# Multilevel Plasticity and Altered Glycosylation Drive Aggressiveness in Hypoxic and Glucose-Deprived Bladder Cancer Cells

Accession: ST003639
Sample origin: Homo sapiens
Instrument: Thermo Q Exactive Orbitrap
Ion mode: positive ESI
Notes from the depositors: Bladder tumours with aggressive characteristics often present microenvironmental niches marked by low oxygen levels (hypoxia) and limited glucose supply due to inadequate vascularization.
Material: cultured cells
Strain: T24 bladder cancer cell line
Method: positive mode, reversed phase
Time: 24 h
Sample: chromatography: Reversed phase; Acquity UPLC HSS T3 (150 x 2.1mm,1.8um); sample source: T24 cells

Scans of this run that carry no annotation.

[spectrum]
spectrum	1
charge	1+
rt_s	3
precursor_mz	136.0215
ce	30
m/e,Intensity
109.0113,23
136.0217,999

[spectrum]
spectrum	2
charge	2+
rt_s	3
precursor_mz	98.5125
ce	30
m/e,Intensity
56.9657,103
72.9379,199
74.9984,90
77.9995,213
79.0550,107
81.0706,347
87.0047,906
112.9672,148
113.9641,999
131.9744,215

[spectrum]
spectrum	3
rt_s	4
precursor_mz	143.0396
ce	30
m/e,Intensity
56.9431,34
60.0452,27
60.9873,466
72.9379,27
78.9978,203
84.9604,707
97.0081,98
102.0136,402
120.0239,999

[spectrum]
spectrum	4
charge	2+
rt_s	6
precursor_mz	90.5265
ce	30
m/e,Intensity
56.9657,999
58.5055,85
65.0396,40
67.5106,141
70.0135,41
71.0300,40
72.0816,80
72.9379,163
73.0485,94
79.0186,117

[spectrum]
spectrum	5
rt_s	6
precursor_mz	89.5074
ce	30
m/e,Intensity
56.9657,48
71.9301,21
72.0452,999
72.0815,30
72.9380,56
73.0486,38
87.0046,38

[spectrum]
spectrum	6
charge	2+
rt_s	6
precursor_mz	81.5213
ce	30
m/e,Intensity
53.0394,83
56.9657,421
60.9585,48
63.0073,324
64.0150,62
65.9944,999
67.5106,48
71.0298,228
79.0550,813
101.2291,35

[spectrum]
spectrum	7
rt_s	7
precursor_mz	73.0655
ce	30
m/e,Intensity
53.0031,34
53.2181,17
55.0186,22
55.0552,140
73.0656,999

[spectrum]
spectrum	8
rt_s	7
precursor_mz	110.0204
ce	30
m/e,Intensity
67.0551,40
68.9830,39
72.9380,61
74.9984,24
77.9995,187
79.0188,22
87.0048,999
96.0102,44

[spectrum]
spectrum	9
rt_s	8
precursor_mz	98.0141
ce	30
m/e,Intensity
56.9657,102
71.9410,67
72.9379,235
74.9983,86
77.9995,161
81.0707,35
86.0077,34
87.0047,999
90.9484,32
96.0098,43

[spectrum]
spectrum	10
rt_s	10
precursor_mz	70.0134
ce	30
m/e,Intensity
56.9657,999

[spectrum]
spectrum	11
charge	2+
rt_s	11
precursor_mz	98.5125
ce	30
m/e,Intensity
56.9656,90
72.9379,199
77.9995,181
79.0549,128
81.0706,411
86.5063,133
87.0047,909
112.9672,124
113.9641,999
131.9744,205

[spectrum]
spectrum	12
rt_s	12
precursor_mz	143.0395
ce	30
m/e,Intensity
55.0551,37
56.9431,36
60.0452,46
60.9874,422
78.9979,166
84.9604,715
97.0081,109
102.0136,365
120.0240,999

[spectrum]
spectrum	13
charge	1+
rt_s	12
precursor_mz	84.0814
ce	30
m/e,Intensity
52.9846,72
55.0551,118
56.9657,568
71.9527,999
72.0288,645
84.0814,104

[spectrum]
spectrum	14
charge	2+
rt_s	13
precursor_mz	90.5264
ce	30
m/e,Intensity
56.9656,999
58.5055,62
65.0395,42
67.5107,183
70.0135,22
72.0816,74
72.9379,202
73.0485,97
76.5160,44
79.0186,111

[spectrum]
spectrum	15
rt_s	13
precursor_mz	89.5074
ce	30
m/e,Intensity
56.9656,38
72.0452,999
72.0817,29
72.9378,40
73.0485,44
87.0047,31

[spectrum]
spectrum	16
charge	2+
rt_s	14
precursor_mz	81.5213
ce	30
m/e,Intensity
53.0395,52
56.9657,403
59.5219,44
63.0072,324
64.0151,43
65.9944,999
71.0299,282
79.0550,858
127.1037,39
138.3017,42

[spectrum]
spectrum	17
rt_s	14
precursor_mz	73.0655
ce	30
m/e,Intensity
52.5320,15
53.0031,47
55.0186,23
55.0551,156
73.0656,999

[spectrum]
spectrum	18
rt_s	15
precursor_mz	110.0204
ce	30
m/e,Intensity
67.0550,42
68.9829,44
72.9379,56
74.9985,31
77.9995,196
87.0047,999
96.0099,47

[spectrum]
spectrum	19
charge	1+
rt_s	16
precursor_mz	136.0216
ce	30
m/e,Intensity
109.0112,18
136.0217,999

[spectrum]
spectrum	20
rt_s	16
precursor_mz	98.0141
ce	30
m/e,Intensity
56.9432,40
56.9657,89
71.9410,64
72.9379,216
74.9984,95
77.9995,196
81.0705,41
86.0077,34
87.0047,999
96.0097,33

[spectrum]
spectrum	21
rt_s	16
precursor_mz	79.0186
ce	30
m/e,Intensity
56.9657,97
61.0115,292
62.0194,79
62.9908,35
63.9986,938
79.0220,999

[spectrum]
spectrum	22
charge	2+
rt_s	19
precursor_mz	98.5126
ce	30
m/e,Intensity
56.9657,124
72.9379,192
77.9995,187
79.0549,93
81.0706,330
86.5063,112
87.0047,849
112.9671,131
113.9641,999
131.9745,216

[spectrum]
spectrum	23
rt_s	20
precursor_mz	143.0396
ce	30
m/e,Intensity
55.0551,36
60.9873,396
78.9978,190
83.0863,29
84.9604,761
97.0081,94
102.0135,392
120.0239,999

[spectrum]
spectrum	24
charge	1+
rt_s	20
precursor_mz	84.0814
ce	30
m/e,Intensity
53.0030,153
55.0552,178
56.9656,816
62.9005,152
71.9527,999
72.0286,850

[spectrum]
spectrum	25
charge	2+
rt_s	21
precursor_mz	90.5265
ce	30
m/e,Intensity
56.9657,999
58.5055,66
65.0394,42
67.5107,182
70.0134,24
72.0816,60
72.9380,163
73.0485,102
76.5160,40
79.0186,114

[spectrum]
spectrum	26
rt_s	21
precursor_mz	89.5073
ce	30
m/e,Intensity
56.9657,50
72.0452,999
72.0816,30
72.9379,50
73.0484,49
87.0048,29

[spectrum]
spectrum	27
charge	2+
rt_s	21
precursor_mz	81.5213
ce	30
m/e,Intensity
53.0395,164
56.9657,417
59.5221,56
63.0073,274
64.0152,60
65.9944,999
71.0298,342
79.0551,832
110.7566,37
111.3834,37

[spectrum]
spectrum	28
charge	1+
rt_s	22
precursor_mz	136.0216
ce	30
m/e,Intensity
109.0112,10
136.0216,999

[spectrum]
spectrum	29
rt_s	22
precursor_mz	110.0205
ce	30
m/e,Intensity
56.9656,25
67.0549,48
68.9830,34
72.9379,59
74.9985,36
77.9995,205
87.0047,999
96.0097,45

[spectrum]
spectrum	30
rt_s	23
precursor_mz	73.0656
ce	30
m/e,Intensity
53.0032,52
54.3065,16
55.0187,34
55.0551,148
63.3062,21
71.0300,22
73.0656,999

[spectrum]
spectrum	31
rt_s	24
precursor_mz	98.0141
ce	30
m/e,Intensity
56.9431,34
56.9657,98
71.9410,57
72.9379,219
74.9984,110
77.9995,193
81.0707,40
86.0079,38
87.0047,999
96.0098,44

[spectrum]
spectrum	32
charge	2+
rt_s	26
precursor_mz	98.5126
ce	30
m/e,Intensity
56.9657,111
72.9379,226
77.9995,188
79.0550,107
81.0706,345
86.5062,104
87.0047,868
112.9673,128
113.9641,999
131.9746,213

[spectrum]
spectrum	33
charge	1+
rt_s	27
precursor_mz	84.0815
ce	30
m/e,Intensity
53.0032,104
55.0548,139
56.9657,818
71.9527,999
72.0288,763

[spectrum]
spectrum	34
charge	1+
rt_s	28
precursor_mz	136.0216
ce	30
m/e,Intensity
109.0113,16
136.0218,999

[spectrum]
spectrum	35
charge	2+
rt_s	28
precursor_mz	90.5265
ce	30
m/e,Intensity
56.9657,999
58.5056,69
67.5107,170
70.0135,43
72.0816,72
72.9380,150
73.0486,91
76.5159,55
79.0186,118
88.0238,51

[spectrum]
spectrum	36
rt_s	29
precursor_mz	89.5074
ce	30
m/e,Intensity
56.9657,52
72.0452,999
72.0817,27
72.9380,39
73.0486,44
87.0047,30

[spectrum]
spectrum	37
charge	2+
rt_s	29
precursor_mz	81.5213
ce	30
m/e,Intensity
53.0395,65
56.9657,364
59.5219,50
62.0247,44
63.0073,308
64.0153,83
65.9944,999
71.0259,43
71.0299,265
79.0549,820

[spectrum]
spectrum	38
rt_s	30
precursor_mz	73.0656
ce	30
m/e,Intensity
53.0031,28
55.0187,42
55.0553,175
58.0421,24
62.1045,19
64.4829,20
71.0300,20
73.0656,999

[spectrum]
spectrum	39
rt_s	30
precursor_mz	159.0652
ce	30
m/e,Intensity
55.9353,359
56.9431,397
72.9379,901
89.9404,188
90.9483,196
96.9725,294
97.9694,191
99.9358,232
113.9641,999
128.9511,255

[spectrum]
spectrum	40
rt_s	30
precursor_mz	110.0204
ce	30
m/e,Intensity
67.0551,49
68.9831,46
72.9379,61
74.9985,36
77.9995,199
87.0047,999
96.0096,47

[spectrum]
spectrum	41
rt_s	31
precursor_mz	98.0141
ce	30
m/e,Intensity
56.9431,32
56.9657,102
71.9410,66
72.9379,239
74.9984,114
77.9995,223
81.0707,38
86.0074,41
87.0047,999
96.0099,39

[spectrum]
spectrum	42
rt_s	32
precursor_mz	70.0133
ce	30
m/e,Intensity
54.5658,166
56.9657,999
58.9344,134
62.9465,135
67.5109,195

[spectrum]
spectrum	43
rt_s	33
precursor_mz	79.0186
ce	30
m/e,Intensity
56.9656,102
61.0115,303
62.0193,69
62.9907,33
63.9986,924
79.0219,999

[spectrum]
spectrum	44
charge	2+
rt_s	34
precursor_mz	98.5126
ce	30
m/e,Intensity
56.9657,115
72.9379,197
77.9995,192
79.0550,118
81.0706,368
86.5062,107
87.0047,874
112.9671,153
113.9641,999
131.9745,184

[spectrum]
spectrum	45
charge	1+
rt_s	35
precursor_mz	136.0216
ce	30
m/e,Intensity
109.0113,21
136.0217,999

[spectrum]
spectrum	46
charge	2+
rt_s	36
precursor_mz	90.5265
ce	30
m/e,Intensity
56.9657,999
58.5056,65
65.0395,42
67.5107,184
72.0817,48
72.9380,174
73.0483,90
76.5161,45
79.0187,115
88.0240,42

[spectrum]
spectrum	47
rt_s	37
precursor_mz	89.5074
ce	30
m/e,Intensity
56.9657,49
72.0452,999
72.0816,44
72.9378,46
73.0486,42
87.0047,31

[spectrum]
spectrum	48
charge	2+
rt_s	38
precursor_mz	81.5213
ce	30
m/e,Intensity
53.0395,73
56.9657,215
59.5219,69
63.0073,371
65.9944,999
71.0298,526
79.0550,715
100.0256,73
110.1749,41
163.2658,41

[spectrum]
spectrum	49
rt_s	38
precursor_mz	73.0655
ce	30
m/e,Intensity
52.5645,15
53.0030,33
55.0188,29
55.0552,162
56.0311,20
58.6239,16
61.2252,18
67.2104,18
71.0299,23
73.0656,999

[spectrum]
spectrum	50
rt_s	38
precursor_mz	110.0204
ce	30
m/e,Intensity
67.0550,104
68.9830,120
72.9380,60
77.9995,146
81.0708,23
82.0148,31
87.0047,999

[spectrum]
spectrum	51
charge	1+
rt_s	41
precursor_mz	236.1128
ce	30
m/e,Intensity
96.8770,537
165.1092,999
165.1609,664
183.9123,561

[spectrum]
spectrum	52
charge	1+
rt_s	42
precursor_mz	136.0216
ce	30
m/e,Intensity
109.0111,18
136.0217,999

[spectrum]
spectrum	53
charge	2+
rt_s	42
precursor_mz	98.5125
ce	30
m/e,Intensity
55.0551,119
72.9379,183
77.9995,193
79.0549,262
81.0706,999
86.5063,129
87.0047,816
112.9674,162
113.9641,945
131.9745,227

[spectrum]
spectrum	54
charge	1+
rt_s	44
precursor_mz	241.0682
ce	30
m/e,Intensity
62.3567,427
71.9892,468
89.4212,403
165.1054,999
190.7462,488

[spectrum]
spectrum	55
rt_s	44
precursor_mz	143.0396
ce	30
m/e,Intensity
60.9874,464
78.9977,190
84.9602,383
97.0082,101
102.0136,357
120.0239,999

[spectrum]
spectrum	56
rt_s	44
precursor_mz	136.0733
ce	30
m/e,Intensity
109.0112,999

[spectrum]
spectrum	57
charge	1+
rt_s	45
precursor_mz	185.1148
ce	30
m/e,Intensity
121.0366,610
165.0609,631
165.1024,999
165.1634,896

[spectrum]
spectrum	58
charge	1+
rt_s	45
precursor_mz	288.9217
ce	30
m/e,Intensity
90.9773,999
91.3215,37
165.1067,77
214.7333,51

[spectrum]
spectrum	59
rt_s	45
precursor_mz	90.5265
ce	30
m/e,Intensity
56.9657,999
62.9825,156
72.9380,97
79.0187,127

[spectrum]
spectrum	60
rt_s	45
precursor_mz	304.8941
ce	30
m/e,Intensity
90.9773,999
93.9895,78
165.1122,103
165.1614,56
168.9671,69
196.9369,49
225.2819,55

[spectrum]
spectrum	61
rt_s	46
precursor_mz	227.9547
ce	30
m/e,Intensity
90.9773,999
91.9806,66

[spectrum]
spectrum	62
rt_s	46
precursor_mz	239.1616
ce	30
m/e,Intensity
80.9645,595
124.9156,571
130.9024,710
165.1061,999
165.1606,848

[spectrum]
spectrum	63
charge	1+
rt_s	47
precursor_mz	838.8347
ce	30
m/e,Intensity
80.9486,999
90.9772,380
96.9224,813
112.8960,246
165.0590,217
165.1131,445
253.1187,227
431.9988,272
660.4302,326
788.0514,341

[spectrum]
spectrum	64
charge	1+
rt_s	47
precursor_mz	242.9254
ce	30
m/e,Intensity
66.0452,484
87.9865,522
106.9509,999
128.0151,572
154.0091,638
160.1866,562
165.1139,858
194.9822,659

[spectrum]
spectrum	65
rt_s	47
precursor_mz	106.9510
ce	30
m/e,Intensity
60.0816,999
80.9914,640
94.0102,526

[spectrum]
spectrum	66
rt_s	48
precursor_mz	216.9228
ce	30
m/e,Intensity
52.7017,443
53.0970,500
75.1305,504
87.7729,615
102.5764,601
119.3885,573
134.7081,710
165.1111,999
165.1413,554
165.1661,709

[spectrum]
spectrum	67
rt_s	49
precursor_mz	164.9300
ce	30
m/e,Intensity
62.9826,999
82.0657,209
136.0468,93
164.9299,922

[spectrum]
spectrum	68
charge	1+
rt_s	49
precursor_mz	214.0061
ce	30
m/e,Intensity
65.0796,100
86.0516,101
91.1023,114
96.9224,159
165.1135,157
214.0062,999

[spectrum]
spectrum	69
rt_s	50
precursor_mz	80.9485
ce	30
m/e,Intensity
53.0395,498
65.9944,459
79.0550,999
80.9486,604

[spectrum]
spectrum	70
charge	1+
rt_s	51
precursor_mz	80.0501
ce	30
m/e,Intensity
53.0395,6
63.9986,9
80.0502,999

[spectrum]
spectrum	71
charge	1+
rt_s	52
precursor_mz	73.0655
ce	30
m/e,Intensity
53.0030,41
53.0888,15
55.0186,23
55.0551,394
56.0584,26
57.0582,80
58.0421,19
66.8367,19
69.4329,16
73.0655,999

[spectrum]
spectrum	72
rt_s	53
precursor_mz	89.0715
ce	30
m/e,Intensity
72.0452,999
89.0717,60

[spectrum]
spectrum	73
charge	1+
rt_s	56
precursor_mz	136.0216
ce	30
m/e,Intensity
109.0112,20
136.0217,999

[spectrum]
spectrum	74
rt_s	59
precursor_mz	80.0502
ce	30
m/e,Intensity
53.0395,15
61.0115,14
63.9986,61
80.0502,999

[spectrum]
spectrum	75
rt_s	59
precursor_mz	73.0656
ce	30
m/e,Intensity
53.0030,43
55.0551,144
60.6299,19
65.3036,20
73.0656,999

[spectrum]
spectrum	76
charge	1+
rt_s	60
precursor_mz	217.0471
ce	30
m/e,Intensity
80.9482,528
92.1239,562
93.8574,444
114.1421,574
147.9590,535
165.1028,999

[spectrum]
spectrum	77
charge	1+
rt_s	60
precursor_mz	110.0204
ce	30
m/e,Intensity
67.0552,40
71.9408,22
72.9378,55
74.9983,29
77.9995,206
87.0047,999
96.0100,40

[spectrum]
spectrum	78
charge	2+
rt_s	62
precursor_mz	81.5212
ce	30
m/e,Intensity
53.0394,201
56.9656,319
63.0074,319
64.0151,62
65.9944,999
71.0299,205
79.0550,729
97.0404,49
119.7183,55
135.8070,51

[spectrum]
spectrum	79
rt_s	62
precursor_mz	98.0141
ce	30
m/e,Intensity
56.9656,135
71.9410,67
72.9379,227
74.9983,105
77.9995,213
81.0706,34
86.0073,41
87.0047,999
90.9482,29
96.0099,34

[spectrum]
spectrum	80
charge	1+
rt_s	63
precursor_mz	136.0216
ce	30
m/e,Intensity
109.0112,18
136.0217,999

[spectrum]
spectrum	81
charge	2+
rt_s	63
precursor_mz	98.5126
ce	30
m/e,Intensity
56.9657,119
72.9379,223
77.9995,223
79.0549,87
81.0706,346
86.5063,100
87.0047,927
112.9672,152
113.9641,999
131.9743,218

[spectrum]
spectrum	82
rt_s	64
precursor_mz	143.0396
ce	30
m/e,Intensity
55.0552,36
60.0451,23
60.9873,363
78.9978,161
83.0863,39
84.9604,378
97.0082,68
102.0136,326
120.0239,999

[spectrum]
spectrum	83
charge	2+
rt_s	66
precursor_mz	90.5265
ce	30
m/e,Intensity
56.9657,999
58.5055,90
65.0394,30
67.5107,150
70.0134,30
72.0815,142
72.9379,126
73.0484,134
76.5160,52
79.0186,112

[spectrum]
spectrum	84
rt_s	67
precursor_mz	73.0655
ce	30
m/e,Intensity
53.0031,40
55.0550,143
57.0343,15
71.0295,18
73.0656,999

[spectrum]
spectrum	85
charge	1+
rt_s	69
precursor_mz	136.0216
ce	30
m/e,Intensity
109.0112,19
136.0217,999

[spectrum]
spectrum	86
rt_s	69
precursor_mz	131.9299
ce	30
m/e,Intensity
71.9302,105
72.9379,999
86.0608,44
89.9406,169
90.0557,614
90.9039,339
90.9486,47
107.9511,39
113.9641,345
131.9304,33

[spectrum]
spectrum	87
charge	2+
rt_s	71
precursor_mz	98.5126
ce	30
m/e,Intensity
55.0551,105
56.9656,124
72.9379,185
77.9995,170
79.0550,274
81.0706,999
87.0047,807
112.9671,142
113.9641,856
131.9745,238

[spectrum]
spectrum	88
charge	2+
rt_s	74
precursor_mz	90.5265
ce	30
m/e,Intensity
56.9657,999
58.5055,45
65.0396,115
67.5108,104
71.0299,49
71.9302,53
72.0817,180
72.9379,579
73.0485,159
79.0187,120

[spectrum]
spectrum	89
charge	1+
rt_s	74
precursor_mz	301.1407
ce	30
m/e,Intensity
57.9968,130
136.0627,139
165.0976,320
227.8894,147
278.9711,156
301.1399,999

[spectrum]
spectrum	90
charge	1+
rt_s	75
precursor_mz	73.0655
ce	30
m/e,Intensity
53.0031,29
53.1101,11
55.0187,36
55.0551,210
55.4041,12
58.0697,12
63.6572,14
73.0656,999

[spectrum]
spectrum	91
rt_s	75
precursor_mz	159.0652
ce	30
m/e,Intensity
55.9353,302
56.9431,414
72.9379,949
89.9406,182
96.9724,279
97.9694,193
99.9357,232
113.9641,999
128.9511,208
131.9746,213

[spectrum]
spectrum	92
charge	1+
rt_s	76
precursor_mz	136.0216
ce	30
m/e,Intensity
109.0112,21
136.0217,999

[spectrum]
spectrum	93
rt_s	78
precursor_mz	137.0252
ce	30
m/e,Intensity
91.0547,93
94.0406,703
110.0353,823
119.0356,999
137.0247,885

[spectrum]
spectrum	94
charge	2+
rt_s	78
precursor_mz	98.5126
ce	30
m/e,Intensity
56.9657,109
72.9379,237
77.9995,217
79.0550,165
81.0706,607
86.5061,111
87.0047,870
112.9672,144
113.9641,999
131.9744,253

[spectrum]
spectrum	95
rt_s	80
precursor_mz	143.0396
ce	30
m/e,Intensity
55.0551,48
56.9431,27
60.0453,50
60.9874,404
72.9380,27
78.9977,143
84.9604,697
97.0084,107
102.0136,365
120.0240,999

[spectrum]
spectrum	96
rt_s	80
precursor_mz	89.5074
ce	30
m/e,Intensity
56.9656,45
72.0452,999
72.0816,47
72.9377,30
73.0486,40
87.0046,32

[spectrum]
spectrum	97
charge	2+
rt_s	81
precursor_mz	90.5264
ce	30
m/e,Intensity
56.9657,999
58.5055,89
65.0395,27
67.5107,180
71.0299,30
72.0816,103
72.9379,139
73.0486,114
76.5160,95
79.0185,129

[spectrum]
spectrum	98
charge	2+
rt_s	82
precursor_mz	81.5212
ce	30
m/e,Intensity
53.0396,73
56.9656,281
63.0073,275
64.0152,76
65.9944,819
67.5108,60
71.0300,327
79.0551,999
135.6076,47
151.4929,50

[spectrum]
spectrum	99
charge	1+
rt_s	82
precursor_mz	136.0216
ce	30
m/e,Intensity
109.0110,18
136.0217,999

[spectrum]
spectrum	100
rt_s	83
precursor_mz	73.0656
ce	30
m/e,Intensity
53.0031,37
55.0187,23
55.0552,147
57.0343,20
57.1661,15
58.0420,15
58.3472,16
73.0656,999

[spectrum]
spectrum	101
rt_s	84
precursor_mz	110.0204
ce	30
m/e,Intensity
67.0550,43
68.9829,33
72.9378,61
74.9984,41
77.9995,206
87.0047,999
96.0098,47

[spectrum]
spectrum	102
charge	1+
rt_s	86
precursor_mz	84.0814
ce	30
m/e,Intensity
55.0551,201
56.9656,669
71.9528,999
72.0286,811
84.0814,136

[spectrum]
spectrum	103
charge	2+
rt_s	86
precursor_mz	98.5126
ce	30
m/e,Intensity
56.9657,98
72.9379,220
77.9995,201
79.0549,153
81.0706,424
86.5062,113
87.0047,888
112.9671,129
113.9641,999
131.9744,197

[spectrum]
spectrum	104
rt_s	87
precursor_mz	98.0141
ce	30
m/e,Intensity
56.9430,31
56.9657,107
71.9410,71
72.9379,229
74.9983,107
77.9995,238
81.0706,50
87.0047,999
90.9482,30
96.0099,33

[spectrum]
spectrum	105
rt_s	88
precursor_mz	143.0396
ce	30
m/e,Intensity
55.0551,43
56.9432,23
60.0453,58
60.9873,443
72.9380,43
78.9978,202
84.9604,796
97.0080,77
102.0136,335
120.0239,999

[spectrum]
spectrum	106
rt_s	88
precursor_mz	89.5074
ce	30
m/e,Intensity
56.9657,47
72.0452,999
72.0815,42
72.9379,48
73.0485,56
87.0046,35

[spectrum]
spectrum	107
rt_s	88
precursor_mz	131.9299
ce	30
m/e,Intensity
72.9379,284
86.0971,999
89.9406,34
90.9040,34
113.9641,90

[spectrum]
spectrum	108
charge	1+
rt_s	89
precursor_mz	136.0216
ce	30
m/e,Intensity
109.0109,22
136.0217,999

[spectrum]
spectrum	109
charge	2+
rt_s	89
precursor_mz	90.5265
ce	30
m/e,Intensity
56.9657,999
58.5055,80
65.0395,42
67.5108,141
70.0134,44
72.0814,69
72.9380,115
73.0486,103
76.5158,61
79.0188,127

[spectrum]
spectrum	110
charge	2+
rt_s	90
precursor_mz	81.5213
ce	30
m/e,Intensity
53.0394,98
56.9656,444
60.9586,62
63.0073,230
65.9943,921
67.5107,86
71.0299,296
79.0549,999
103.0361,47
136.3295,52

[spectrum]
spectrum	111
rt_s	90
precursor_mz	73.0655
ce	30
m/e,Intensity
53.0030,42
53.1365,16
55.0185,26
55.0551,190
68.1465,18
68.7529,19
69.0914,20
73.0656,999

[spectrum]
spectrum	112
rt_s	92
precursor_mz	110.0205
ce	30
m/e,Intensity
56.9656,23
67.0551,42
68.9829,24
72.9379,59
74.9983,38
77.9995,191
87.0047,999
96.0099,38

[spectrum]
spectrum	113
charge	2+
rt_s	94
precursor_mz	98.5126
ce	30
m/e,Intensity
56.9657,90
72.9379,218
77.9995,152
79.0550,95
81.0706,342
86.5061,106
87.0047,899
112.9672,118
113.9640,999
131.9743,227

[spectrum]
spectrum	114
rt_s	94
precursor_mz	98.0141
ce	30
m/e,Intensity
56.9656,103
71.9410,78
72.9379,207
74.9984,107
77.9995,218
81.0705,35
86.0070,25
87.0047,999
90.9481,24
96.0100,37

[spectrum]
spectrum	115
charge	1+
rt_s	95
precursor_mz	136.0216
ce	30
m/e,Intensity
109.0112,24
136.0217,999

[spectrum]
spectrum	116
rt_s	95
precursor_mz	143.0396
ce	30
m/e,Intensity
55.0552,29
60.0452,43
60.9874,467
78.9978,175
84.9604,526
97.0083,79
102.0136,345
120.0240,999

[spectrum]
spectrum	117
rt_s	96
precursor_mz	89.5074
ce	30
m/e,Intensity
56.9657,48
72.0452,999
72.0816,39
72.9379,44
73.0485,36
87.0049,40

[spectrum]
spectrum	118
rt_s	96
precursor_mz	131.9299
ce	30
m/e,Intensity
71.9302,59
71.9409,33
72.9379,999
86.0971,317
89.9405,113
90.0555,48
90.9039,111
90.9483,60
113.9641,354
